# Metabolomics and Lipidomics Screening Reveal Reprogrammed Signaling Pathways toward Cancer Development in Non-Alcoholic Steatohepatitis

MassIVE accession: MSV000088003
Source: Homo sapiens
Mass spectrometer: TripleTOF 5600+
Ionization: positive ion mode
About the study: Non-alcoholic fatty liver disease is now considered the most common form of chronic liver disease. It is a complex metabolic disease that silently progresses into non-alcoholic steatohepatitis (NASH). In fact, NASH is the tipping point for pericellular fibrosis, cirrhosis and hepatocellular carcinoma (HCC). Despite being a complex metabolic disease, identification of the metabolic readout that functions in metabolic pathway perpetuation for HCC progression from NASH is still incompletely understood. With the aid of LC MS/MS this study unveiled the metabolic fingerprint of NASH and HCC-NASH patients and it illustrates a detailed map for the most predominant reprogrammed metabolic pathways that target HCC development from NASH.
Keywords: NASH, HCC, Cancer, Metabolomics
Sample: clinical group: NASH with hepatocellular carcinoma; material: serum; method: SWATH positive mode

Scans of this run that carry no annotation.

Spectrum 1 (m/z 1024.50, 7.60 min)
{"data": [[1005.542, 1.00], [1003.548, 0.76], [1006.557, 0.44], [1019.555, 0.24], [1004.553, 0.21], [1021.537, 0.19], [1008.567, 0.17], [1007.530, 0.17], [1015.526, 0.15], [1012.528, 0.15]]}

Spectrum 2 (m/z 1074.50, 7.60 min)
{"data": [[1058.629, 1.00], [1072.578, 0.93], [1070.728, 0.90], [1056.609, 0.66], [1060.475, 0.52], [1071.893, 0.47], [1054.187, 0.45], [1070.608, 0.42], [1055.733, 0.42], [1062.615, 0.42]]}

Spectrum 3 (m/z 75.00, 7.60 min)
{"data": [[59.050, 1.00], [69.044, 0.15], [61.037, 0.14], [53.003, 0.12], [72.077, 0.08], [55.055, 0.03], [53.038, 0.03], [51.023, 0.03], [60.080, 0.03], [73.064, 0.03]]}

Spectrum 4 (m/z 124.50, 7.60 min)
{"data": [[118.087, 1.00], [58.066, 0.84], [73.065, 0.33], [59.050, 0.32], [72.082, 0.18], [59.072, 0.16], [77.039, 0.16], [65.038, 0.15], [91.056, 0.13], [107.075, 0.11]]}

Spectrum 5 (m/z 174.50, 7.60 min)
{"data": [[162.113, 1.00], [149.023, 0.98], [135.045, 0.89], [163.042, 0.69], [59.049, 0.62], [73.065, 0.57], [133.066, 0.48], [170.100, 0.45], [161.102, 0.41], [79.053, 0.40]]}

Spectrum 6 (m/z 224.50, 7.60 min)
{"data": [[216.158, 1.00], [205.156, 0.68], [100.074, 0.66], [130.047, 0.62], [149.018, 0.49], [220.179, 0.34], [215.136, 0.24], [165.053, 0.22], [188.071, 0.20], [134.059, 0.20]]}

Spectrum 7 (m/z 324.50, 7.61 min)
{"data": [[133.086, 1.00], [283.177, 0.83], [297.192, 0.79], [317.120, 0.75], [301.140, 0.69], [305.154, 0.54], [303.142, 0.51], [311.173, 0.48], [112.896, 0.47], [321.125, 0.45]]}

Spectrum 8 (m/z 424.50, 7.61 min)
{"data": [[415.253, 1.00], [133.085, 0.63], [416.258, 0.60], [177.111, 0.37], [89.058, 0.31], [417.257, 0.16], [221.138, 0.11], [371.227, 0.10], [409.181, 0.09], [327.201, 0.08]]}

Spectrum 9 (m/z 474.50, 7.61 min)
{"data": [[453.208, 1.00], [455.238, 0.45], [454.215, 0.43], [472.277, 0.15], [456.247, 0.14], [467.190, 0.11], [469.202, 0.04], [133.085, 0.04], [451.215, 0.04], [457.251, 0.04]]}

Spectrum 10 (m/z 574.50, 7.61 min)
{"data": [[564.314, 1.00], [561.310, 0.98], [557.256, 0.84], [569.297, 0.78], [572.350, 0.75], [552.321, 0.69], [556.349, 0.69], [553.225, 0.61], [562.308, 0.60], [560.281, 0.55]]}

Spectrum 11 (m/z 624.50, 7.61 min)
{"data": [[612.322, 1.00], [605.340, 0.76], [610.193, 0.68], [622.368, 0.64], [611.192, 0.54], [606.330, 0.52], [614.348, 0.52], [355.073, 0.49], [613.319, 0.42], [616.366, 0.41]]}

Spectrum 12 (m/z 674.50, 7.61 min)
{"data": [[666.376, 1.00], [652.355, 0.99], [657.277, 0.99], [654.352, 0.89], [667.400, 0.74], [671.310, 0.67], [653.400, 0.66], [668.356, 0.56], [665.400, 0.46], [670.363, 0.43]]}

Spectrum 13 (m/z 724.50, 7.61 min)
{"data": [[707.411, 1.00], [709.424, 0.63], [685.424, 0.42], [710.423, 0.39], [721.387, 0.39], [708.417, 0.38], [697.431, 0.33], [706.400, 0.31], [686.431, 0.27], [699.438, 0.27]]}

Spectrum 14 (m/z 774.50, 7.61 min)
{"data": [[765.403, 1.00], [767.435, 0.84], [753.401, 0.76], [766.404, 0.48], [754.404, 0.46], [768.435, 0.44], [751.424, 0.33], [752.401, 0.31], [763.440, 0.27], [755.421, 0.25]]}

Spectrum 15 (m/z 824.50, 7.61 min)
{"data": [[808.496, 1.00], [809.501, 0.60], [810.487, 0.46], [818.479, 0.38], [816.475, 0.36], [819.488, 0.34], [803.441, 0.34], [817.478, 0.32], [820.511, 0.31], [803.940, 0.30]]}

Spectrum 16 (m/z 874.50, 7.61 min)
{"data": [[860.489, 1.00], [861.494, 0.45], [838.508, 0.44], [839.503, 0.30], [862.489, 0.29], [854.506, 0.25], [864.479, 0.23], [855.507, 0.21], [852.481, 0.11], [863.513, 0.11]]}

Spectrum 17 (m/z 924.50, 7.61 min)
{"data": [[908.490, 1.00], [910.470, 0.58], [904.512, 0.52], [906.478, 0.46], [906.579, 0.38], [902.494, 0.36], [903.987, 0.36], [909.494, 0.34], [914.432, 0.32], [906.818, 0.31]]}

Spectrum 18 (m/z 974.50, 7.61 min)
{"data": [[971.558, 1.00], [953.848, 0.56], [953.512, 0.45], [972.546, 0.45], [954.191, 0.39], [954.528, 0.36], [961.510, 0.32], [950.587, 0.23], [949.560, 0.21], [967.181, 0.18]]}

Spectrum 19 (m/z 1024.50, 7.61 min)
{"data": [[1005.546, 1.00], [1003.547, 0.64], [1006.543, 0.54], [1007.549, 0.34], [1004.544, 0.24], [1019.559, 0.24], [1017.546, 0.20], [1015.525, 0.19], [1013.568, 0.17], [1000.568, 0.17]]}

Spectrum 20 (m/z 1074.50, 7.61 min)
{"data": [[1072.570, 1.00], [1060.642, 0.73], [1056.616, 0.52], [1071.563, 0.47], [1053.594, 0.47], [1069.554, 0.47], [1051.728, 0.47], [922.307, 0.44], [1058.629, 0.42], [1062.665, 0.39]]}

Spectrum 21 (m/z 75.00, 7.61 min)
{"data": [[59.050, 1.00], [61.034, 0.32], [69.046, 0.18], [53.003, 0.13], [60.046, 0.10], [72.079, 0.06], [58.869, 0.06], [70.067, 0.06], [60.080, 0.05], [53.038, 0.05]]}

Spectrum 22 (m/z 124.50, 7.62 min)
{"data": [[118.088, 1.00], [58.065, 0.54], [73.065, 0.23], [59.072, 0.23], [59.050, 0.21], [65.039, 0.15], [121.031, 0.13], [70.065, 0.10], [72.083, 0.10], [77.039, 0.08]]}

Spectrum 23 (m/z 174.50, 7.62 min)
{"data": [[149.021, 1.00], [162.111, 0.84], [73.064, 0.75], [135.045, 0.54], [59.049, 0.53], [77.038, 0.52], [145.066, 0.49], [91.053, 0.48], [105.068, 0.45], [131.087, 0.41]]}

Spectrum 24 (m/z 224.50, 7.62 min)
{"data": [[216.162, 1.00], [100.075, 0.80], [205.157, 0.54], [130.051, 0.45], [149.024, 0.41], [220.180, 0.20], [160.081, 0.17], [215.126, 0.16], [159.064, 0.16], [217.166, 0.16]]}

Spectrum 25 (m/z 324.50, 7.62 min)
{"data": [[305.160, 1.00], [133.088, 1.00], [322.211, 0.91], [301.144, 0.91], [311.168, 0.88], [289.137, 0.83], [197.930, 0.70], [111.117, 0.64], [199.167, 0.63], [249.159, 0.61]]}

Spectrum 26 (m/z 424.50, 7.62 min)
{"data": [[415.251, 1.00], [133.085, 0.71], [416.257, 0.49], [177.111, 0.39], [89.058, 0.32], [221.138, 0.14], [371.227, 0.12], [417.261, 0.11], [265.163, 0.09], [134.088, 0.08]]}

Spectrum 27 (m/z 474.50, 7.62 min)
{"data": [[453.207, 1.00], [455.236, 0.39], [454.214, 0.38], [472.274, 0.14], [456.248, 0.12], [467.189, 0.08], [457.243, 0.04], [469.201, 0.04], [133.083, 0.03], [445.118, 0.03]]}

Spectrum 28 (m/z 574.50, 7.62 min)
{"data": [[556.340, 1.00], [571.296, 0.98], [561.310, 0.92], [557.247, 0.88], [572.351, 0.86], [569.284, 0.82], [553.227, 0.79], [564.322, 0.77], [552.324, 0.70], [570.327, 0.68]]}

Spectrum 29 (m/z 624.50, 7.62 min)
{"data": [[612.317, 1.00], [622.353, 0.76], [610.184, 0.64], [611.178, 0.63], [605.340, 0.61], [355.072, 0.47], [613.305, 0.39], [610.329, 0.38], [616.364, 0.37], [614.344, 0.36]]}

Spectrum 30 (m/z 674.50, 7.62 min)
{"data": [[657.266, 1.00], [667.397, 0.81], [666.371, 0.79], [653.382, 0.62], [652.357, 0.54], [669.368, 0.45], [656.358, 0.42], [668.376, 0.40], [671.354, 0.39], [659.295, 0.39]]}

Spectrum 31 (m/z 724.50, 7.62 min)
{"data": [[707.405, 1.00], [709.419, 0.66], [708.407, 0.54], [711.414, 0.39], [721.374, 0.38], [685.423, 0.29], [712.390, 0.28], [715.386, 0.28], [705.402, 0.23], [701.287, 0.22]]}

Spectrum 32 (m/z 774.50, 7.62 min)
{"data": [[753.424, 1.00], [767.423, 0.83], [765.401, 0.79], [727.441, 0.57], [768.441, 0.41], [757.438, 0.40], [754.407, 0.35], [766.399, 0.34], [743.434, 0.32], [741.459, 0.31]]}

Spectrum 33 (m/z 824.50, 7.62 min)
{"data": [[808.505, 1.00], [809.491, 0.87], [810.499, 0.56], [796.501, 0.52], [818.490, 0.49], [803.439, 0.44], [820.498, 0.41], [794.476, 0.40], [816.472, 0.40], [804.458, 0.37]]}

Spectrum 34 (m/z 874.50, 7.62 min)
{"data": [[860.494, 1.00], [861.499, 0.48], [854.506, 0.41], [838.500, 0.36], [864.482, 0.33], [862.503, 0.23], [855.515, 0.17], [839.513, 0.14], [850.477, 0.11], [866.475, 0.11]]}

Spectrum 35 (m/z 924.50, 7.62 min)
{"data": [[908.481, 1.00], [922.471, 0.40], [910.486, 0.37], [906.519, 0.37], [905.546, 0.36], [918.474, 0.32], [903.471, 0.32], [860.474, 0.28], [917.525, 0.26], [906.432, 0.26]]}

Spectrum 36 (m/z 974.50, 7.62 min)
{"data": [[971.557, 1.00], [972.559, 0.78], [953.524, 0.50], [953.857, 0.48], [954.515, 0.37], [954.183, 0.37], [950.578, 0.31], [967.519, 0.28], [961.525, 0.26], [949.582, 0.24]]}

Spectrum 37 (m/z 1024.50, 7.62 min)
{"data": [[1005.545, 1.00], [1003.571, 0.64], [1004.576, 0.41], [1006.545, 0.38], [1007.559, 0.26], [1021.540, 0.18], [1020.557, 0.18], [1017.555, 0.15], [1012.211, 0.13], [1001.571, 0.13]]}

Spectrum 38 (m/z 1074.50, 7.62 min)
{"data": [[1070.626, 1.00], [1072.614, 0.71], [1056.602, 0.70], [869.339, 0.60], [1058.644, 0.39], [1057.619, 0.37], [1071.640, 0.35], [1062.735, 0.31], [1059.494, 0.31], [1059.692, 0.29]]}

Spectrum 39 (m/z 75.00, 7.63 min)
{"data": [[59.049, 1.00], [69.044, 0.24], [60.044, 0.15], [73.066, 0.15], [61.033, 0.11], [53.002, 0.09], [70.062, 0.07], [56.049, 0.07], [53.039, 0.04], [72.080, 0.04]]}

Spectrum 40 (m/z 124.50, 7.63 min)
{"data": [[118.086, 1.00], [58.064, 0.65], [73.065, 0.33], [59.049, 0.26], [59.072, 0.18], [72.080, 0.16], [65.039, 0.14], [79.053, 0.11], [77.037, 0.10], [91.053, 0.09]]}

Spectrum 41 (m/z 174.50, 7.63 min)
{"data": [[149.020, 1.00], [162.112, 0.77], [135.044, 0.57], [135.101, 0.47], [105.067, 0.45], [163.040, 0.44], [163.117, 0.39], [77.037, 0.36], [120.081, 0.34], [73.065, 0.32]]}

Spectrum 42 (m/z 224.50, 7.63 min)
{"data": [[216.162, 1.00], [100.076, 0.73], [205.160, 0.45], [149.024, 0.39], [130.051, 0.39], [220.183, 0.28], [217.164, 0.27], [215.126, 0.16], [134.058, 0.16], [188.070, 0.15]]}

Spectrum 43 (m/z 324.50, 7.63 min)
{"data": [[301.141, 1.00], [133.087, 0.90], [321.128, 0.82], [305.152, 0.80], [283.173, 0.77], [317.115, 0.77], [303.149, 0.73], [322.217, 0.62], [162.092, 0.60], [302.200, 0.58]]}

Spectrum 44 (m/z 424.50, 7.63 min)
{"data": [[415.252, 1.00], [133.084, 0.77], [416.258, 0.56], [177.111, 0.42], [89.058, 0.31], [417.259, 0.16], [221.138, 0.15], [371.228, 0.13], [327.199, 0.10], [409.183, 0.10]]}

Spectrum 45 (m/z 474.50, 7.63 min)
{"data": [[453.208, 1.00], [454.214, 0.45], [455.235, 0.44], [472.276, 0.15], [456.245, 0.13], [467.189, 0.10], [457.238, 0.05], [460.303, 0.04], [469.205, 0.04], [133.085, 0.03]]}

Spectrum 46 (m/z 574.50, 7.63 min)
{"data": [[571.271, 1.00], [556.342, 0.72], [557.251, 0.71], [564.324, 0.65], [558.256, 0.58], [561.308, 0.56], [572.350, 0.56], [562.298, 0.54], [552.316, 0.52], [531.331, 0.39]]}

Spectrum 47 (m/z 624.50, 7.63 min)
{"data": [[622.363, 1.00], [612.317, 0.92], [605.336, 0.88], [610.182, 0.68], [610.339, 0.66], [613.310, 0.53], [355.068, 0.49], [611.188, 0.45], [608.333, 0.41], [620.344, 0.35]]}

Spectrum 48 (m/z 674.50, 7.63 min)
{"data": [[652.375, 1.00], [657.274, 0.89], [668.372, 0.81], [667.407, 0.81], [666.377, 0.79], [654.343, 0.69], [660.332, 0.65], [653.385, 0.62], [671.356, 0.54], [659.290, 0.48]]}

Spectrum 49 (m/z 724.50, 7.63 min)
{"data": [[707.407, 1.00], [708.418, 0.49], [685.426, 0.46], [721.394, 0.31], [710.424, 0.27], [709.419, 0.26], [686.425, 0.25], [705.399, 0.22], [706.390, 0.22], [711.419, 0.20]]}

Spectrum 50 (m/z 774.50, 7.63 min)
{"data": [[753.409, 1.00], [765.406, 0.99], [767.430, 0.90], [766.407, 0.55], [751.425, 0.47], [768.425, 0.41], [755.414, 0.31], [757.435, 0.31], [754.399, 0.29], [764.456, 0.27]]}

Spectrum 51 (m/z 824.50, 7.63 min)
{"data": [[808.492, 1.00], [818.469, 0.96], [809.479, 0.74], [819.477, 0.66], [816.469, 0.48], [810.488, 0.44], [820.467, 0.42], [814.405, 0.31], [817.458, 0.29], [803.422, 0.27]]}

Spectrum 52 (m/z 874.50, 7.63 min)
{"data": [[860.493, 1.00], [861.487, 0.52], [854.505, 0.30], [864.463, 0.27], [838.509, 0.26], [855.501, 0.22], [862.490, 0.20], [839.496, 0.15], [865.478, 0.12], [874.502, 0.11]]}

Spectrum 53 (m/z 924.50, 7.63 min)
{"data": [[908.492, 1.00], [905.546, 0.87], [903.447, 0.72], [906.517, 0.55], [901.438, 0.45], [838.508, 0.44], [910.472, 0.41], [904.482, 0.41], [906.256, 0.38], [919.520, 0.37]]}

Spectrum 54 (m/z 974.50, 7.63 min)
{"data": [[971.562, 1.00], [972.565, 0.57], [954.510, 0.33], [953.854, 0.32], [961.529, 0.25], [954.184, 0.25], [953.518, 0.23], [967.526, 0.22], [959.539, 0.18], [967.196, 0.16]]}

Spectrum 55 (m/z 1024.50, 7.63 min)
{"data": [[1005.535, 1.00], [1003.548, 0.71], [1006.542, 0.50], [1004.558, 0.41], [1007.545, 0.36], [1001.549, 0.31], [1021.568, 0.25], [1012.162, 0.19], [1010.532, 0.17], [1016.527, 0.15]]}

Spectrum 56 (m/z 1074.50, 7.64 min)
{"data": [[869.326, 1.00], [740.279, 0.85], [870.335, 0.78], [926.334, 0.55], [1061.648, 0.52], [1057.621, 0.45], [742.297, 0.44], [1068.642, 0.41], [1056.611, 0.41], [1071.622, 0.39]]}

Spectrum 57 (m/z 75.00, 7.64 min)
{"data": [[59.049, 1.00], [69.044, 0.19], [72.079, 0.13], [73.063, 0.10], [53.001, 0.08], [55.053, 0.07], [61.036, 0.07], [60.080, 0.06], [57.057, 0.05], [70.065, 0.05]]}

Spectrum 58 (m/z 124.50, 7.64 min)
{"data": [[118.086, 1.00], [58.066, 0.64], [59.072, 0.31], [73.064, 0.23], [59.049, 0.20], [65.038, 0.13], [121.030, 0.13], [79.055, 0.10], [77.040, 0.10], [72.081, 0.10]]}

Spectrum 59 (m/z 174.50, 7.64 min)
{"data": [[162.114, 1.00], [149.024, 0.90], [135.045, 0.60], [107.049, 0.41], [73.064, 0.39], [84.958, 0.38], [135.106, 0.37], [105.070, 0.34], [133.066, 0.34], [161.101, 0.32]]}

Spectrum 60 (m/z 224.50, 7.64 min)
{"data": [[216.162, 1.00], [100.077, 0.96], [205.160, 0.55], [130.051, 0.51], [149.025, 0.50], [217.165, 0.29], [215.131, 0.25], [220.182, 0.24], [134.062, 0.19], [165.057, 0.17]]}
